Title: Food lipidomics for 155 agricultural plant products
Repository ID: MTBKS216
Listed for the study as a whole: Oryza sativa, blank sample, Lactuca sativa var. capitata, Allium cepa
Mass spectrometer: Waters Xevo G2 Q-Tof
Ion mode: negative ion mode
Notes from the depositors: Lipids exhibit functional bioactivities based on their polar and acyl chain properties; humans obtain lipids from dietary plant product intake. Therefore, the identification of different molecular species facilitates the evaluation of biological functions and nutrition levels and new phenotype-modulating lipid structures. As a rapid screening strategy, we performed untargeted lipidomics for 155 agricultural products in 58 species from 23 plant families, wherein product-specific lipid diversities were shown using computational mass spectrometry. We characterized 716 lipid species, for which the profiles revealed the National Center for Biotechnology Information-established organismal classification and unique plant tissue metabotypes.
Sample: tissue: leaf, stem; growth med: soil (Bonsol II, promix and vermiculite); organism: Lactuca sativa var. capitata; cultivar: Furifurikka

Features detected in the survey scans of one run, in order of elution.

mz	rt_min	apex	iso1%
162.8391	1.71	5.8e2	-
197.8090	1.72	2.8e2	-
164.8414	1.75	2.5e2	-
424.0781	1.76	6.6e2	-
643.3189	1.76	6.2e2	51
635.2877	1.76	5.9e2	-
634.2929	1.76	5.5e2	-
329.1533	1.76	4.1e2	-
695.4640	1.76	3.9e2	-
627.3467	1.76	2.6e2	-
408.2469	1.78	6.1e2	-
356.1727	1.78	4.5e2	-
339.1759	1.78	2.6e2	-
134.8632	1.80	4.3e2	-
381.2418	1.80	2.1e2	-
221.8427	1.81	3.4e2	-
148.0483	1.81	1.7e2	-
144.8789	1.83	2.1e2	-
700.3760	1.85	2.8e2	-
554.2928	1.85	1.6e2	-
716.3654	1.85	2.6e2	-
160.8397	1.85	4.9e2	-
219.8467	1.85	2.7e2	-
693.4488	1.85	2.3e2	-
132.8679	1.86	3.6e2	-
553.3003	1.87	4.8e2	-
187.8608	1.87	4.8e2	-
261.8910	1.87	2.3e2	-
221.8395	1.87	1.9e2	-
578.3221	1.88	4.8e2	-
252.9952	1.88	2.8e2	-
540.3353	1.88	6.2e2	-
578.3128	1.88	4.8e2	-
210.9510	1.88	2.7e2	-
613.2827	1.89	3.5e2	-
279.2293	1.89	1.9e2	-
189.8572	1.89	4.3e2	-
197.8049	1.89	3.4e2	-
671.4693	1.90	3.1e2	-
123.0585	1.90	2.9e2	-
